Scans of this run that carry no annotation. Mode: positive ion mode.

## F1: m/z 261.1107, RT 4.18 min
- 79.913:10
- 140.075:27
- 153.883:8
- 180.944:20
- 187.113:22
- 194.956:27
- 195.103:23
- 201.174:7
- 235.045:11
- 237.913:15
- 238.045:20
- 242.144:29
- 243.241:29
- 261.110:100

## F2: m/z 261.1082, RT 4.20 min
- 135.005:8
- 152.105:8
- 155.142:7
- 197.213:9
- 205.126:10
- 207.077:10
- 229.091:11
- 233.179:10
- 241.206:8
- 243.114:7
- 244.174:8
- 248.124:10
- 259.204:11
- 261.109:100

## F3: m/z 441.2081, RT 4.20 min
- 129.053:16
- 141.120:15
- 159.091:15
- 183.961:19
- 234.146:21
- 251.165:18
- 286.160:21
- 309.992:20
- 344.010:20
- 376.165:17
- 403.216:15
- 424.388:14
- 438.289:18
- 441.209:100

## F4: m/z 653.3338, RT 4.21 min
- 159.076:27
- 199.200:28
- 337.918:100
- 339.919:26
- 403.667:27
- 415.177:26
- 551.266:26
- 597.307:28
- 609.122:35
- 618.322:39
- 620.823:30
- 648.845:28
- 651.367:41
- 653.335:38

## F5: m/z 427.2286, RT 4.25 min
- 211.095:17
- 226.958:27
- 233.181:21
- 251.079:18
- 252.134:21
- 258.088:23
- 288.930:18
- 319.134:18
- 356.220:17
- 370.037:21
- 401.180:19
- 425.246:32
- 425.296:27
- 427.230:100

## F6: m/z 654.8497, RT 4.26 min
- 241.107:30
- 276.132:37
- 289.120:36
- 335.149:33
- 335.193:36
- 337.921:100
- 338.927:31
- 339.918:91
- 366.165:39
- 589.612:42
- 646.180:55
- 649.483:44
- 650.848:37
- 654.845:46

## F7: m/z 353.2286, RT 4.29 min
- 99.038:10
- 179.040:9
- 220.958:9
- 233.261:10
- 241.069:9
- 268.030:9
- 284.912:10
- 292.198:9
- 308.749:10
- 321.111:10
- 331.218:9
- 336.973:8
- 351.200:9
- 353.231:100

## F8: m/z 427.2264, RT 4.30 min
- 195.031:15
- 201.103:19
- 231.122:13
- 252.282:13
- 327.098:15
- 349.249:14
- 372.245:16
- 387.160:13
- 409.241:14
- 424.245:14
- 425.168:13
- 425.250:13
- 425.316:14
- 427.232:100

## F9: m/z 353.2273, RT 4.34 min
- 188.065:14
- 249.077:20
- 256.099:17
- 264.804:23
- 294.232:12
- 309.134:17
- 311.202:13
- 333.206:22
- 337.913:18
- 350.746:25
- 351.177:18
- 351.217:59
- 351.261:18
- 353.229:100

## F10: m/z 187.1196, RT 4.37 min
- 90.888:15
- 101.963:12
- 113.094:11
- 125.101:12
- 127.086:9
- 141.120:10
- 143.991:11
- 145.140:10
- 145.927:10
- 163.118:9
- 167.955:12
- 184.096:12
- 185.055:12
- 187.120:100

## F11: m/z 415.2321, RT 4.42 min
- 92.985:17
- 140.063:22
- 150.880:18
- 171.072:19
- 171.098:17
- 189.117:18
- 228.140:19
- 245.123:18
- 252.168:20
- 354.907:22
- 397.215:21
- 398.223:32
- 413.260:19
- 415.229:100

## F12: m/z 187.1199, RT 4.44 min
- 79.872:16
- 97.100:19
- 97.969:15
- 144.077:14
- 145.106:15
- 156.041:22
- 157.019:11
- 165.004:10
- 167.973:4
- 174.970:12
- 187.120:100

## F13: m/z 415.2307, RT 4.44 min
- 84.112:31
- 193.159:36
- 261.115:37
- 304.904:34
- 313.235:41
- 366.218:36
- 368.954:52
- 383.394:44
- 400.116:34
- 412.250:31
- 413.143:34
- 413.255:33
- 413.398:33
- 415.236:100

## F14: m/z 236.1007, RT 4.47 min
- 114.877:100
- 170.012:68
- 177.091:49
- 224.096:54

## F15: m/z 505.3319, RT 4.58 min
- 135.107:9
- 161.096:10
- 164.090:13
- 181.116:11
- 250.178:10
- 307.139:9
- 314.995:9
- 351.806:9
- 355.410:10
- 409.233:9
- 502.755:16
- 503.322:10
- 503.608:10
- 505.332:100

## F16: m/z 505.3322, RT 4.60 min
- 127.100:8
- 135.007:7
- 226.954:12
- 294.181:8
- 313.101:10
- 347.191:9
- 399.105:11
- 422.991:8
- 466.289:9
- 487.318:8
- 501.706:12
- 502.308:8
- 503.302:9
- 505.335:100

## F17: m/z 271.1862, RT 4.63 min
- 135.054:22
- 136.004:20
- 191.988:13
- 205.012:16
- 205.077:18
- 205.131:16
- 207.074:18
- 208.144:29
- 227.134:14
- 243.220:27
- 245.756:9
- 256.874:12
- 269.182:12
- 271.188:100

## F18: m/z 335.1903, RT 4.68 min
- 121.063:34
- 211.098:6
- 212.137:42
- 250.166:27
- 257.034:34
- 272.966:34
- 315.158:23
- 315.236:38
- 332.829:15
- 332.887:39
- 333.159:30
- 333.199:67
- 335.185:100

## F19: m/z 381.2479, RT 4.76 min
- 137.134:15
- 142.023:16
- 169.038:17
- 239.090:10
- 240.227:15
- 285.124:15
- 293.192:13
- 307.220:20
- 313.221:13
- 331.247:5
- 339.906:13
- 365.198:12
- 379.217:16
- 381.252:100

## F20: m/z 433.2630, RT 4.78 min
- 228.070:29
- 240.224:16
- 255.158:17
- 258.820:16
- 261.102:19
- 307.280:33
- 347.206:14
- 365.276:100
- 366.281:81
- 368.335:14
- 383.297:14
- 413.273:15
- 415.253:17
- 431.245:14

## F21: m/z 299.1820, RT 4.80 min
- 90.012:9
- 95.000:7
- 186.920:7
- 239.240:11
- 240.237:6
- 241.237:7
- 254.246:6
- 266.254:7
- 267.141:10
- 272.881:7
- 280.255:8
- 297.179:6
- 297.211:8
- 299.183:100

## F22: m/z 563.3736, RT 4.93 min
- 192.142:7
- 245.073:7
- 250.184:6
- 351.134:6
- 412.864:7
- 458.756:6
- 465.263:6
- 467.679:6
- 477.209:6
- 494.918:6
- 506.546:6
- 561.293:6
- 561.338:6
- 563.377:100

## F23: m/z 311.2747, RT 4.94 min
- 147.047:53
- 151.108:54
- 155.085:54
- 186.099:55
- 236.093:58
- 244.867:67
- 246.083:61
- 266.221:57
- 293.216:63
- 295.226:66
- 309.134:70
- 309.162:54
- 309.197:78
- 311.275:100

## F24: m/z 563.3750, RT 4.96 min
- 107.961:18
- 161.093:15
- 245.070:17
- 256.804:17
- 293.189:16
- 310.279:18
- 338.282:18
- 339.291:16
- 363.204:16
- 502.300:16
- 534.617:18
- 560.314:16
- 561.331:22
- 563.376:100

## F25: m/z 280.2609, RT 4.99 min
- 99.078:10
- 106.064:10
- 109.098:10
- 215.268:14
- 221.150:13
- 223.126:11
- 233.221:10
- 250.254:15
- 260.244:10
- 263.248:11
- 265.251:9
- 278.184:10
- 278.258:10
- 280.263:100

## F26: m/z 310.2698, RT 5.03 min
- 173.919:16
- 197.113:16
- 210.113:11
- 242.159:11
- 245.073:9
- 247.249:12
- 271.262:13
- 280.255:10
- 293.216:14
- 295.220:15
- 306.776:12
- 308.186:11
- 308.211:17
- 310.267:100

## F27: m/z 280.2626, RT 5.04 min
- 113.985:19
- 181.083:21
- 191.787:27
- 223.135:24
- 237.158:27
- 245.188:18
- 248.233:18
- 250.250:24
- 254.932:18
- 261.176:18
- 265.183:20
- 278.186:18
- 278.266:19
- 280.260:100

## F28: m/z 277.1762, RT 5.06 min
- 91.049:29
- 204.183:30
- 228.928:30
- 251.272:34
- 277.176:100

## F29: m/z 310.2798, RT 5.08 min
- 95.060:80
- 102.025:44
- 157.084:96
- 171.143:67
- 176.154:76
- 195.109:20
- 213.161:55
- 245.191:60
- 251.202:40
- 264.924:87
- 270.770:100
- 273.877:67
- 291.185:38
- 308.278:89

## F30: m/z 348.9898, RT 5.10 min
- 84.067:28
- 173.064:29
- 215.130:20
- 271.239:22
- 272.976:23
- 287.191:27
- 308.129:27
- 309.123:25
- 309.158:21
- 328.319:21
- 346.258:21
- 346.309:30
- 347.230:100
- 347.295:27

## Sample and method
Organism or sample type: Homo sapiens
Acquired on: maXis
Preparation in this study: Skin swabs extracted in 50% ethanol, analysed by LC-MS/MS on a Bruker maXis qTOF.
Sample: time: day 7; material: facial skin swab
Study: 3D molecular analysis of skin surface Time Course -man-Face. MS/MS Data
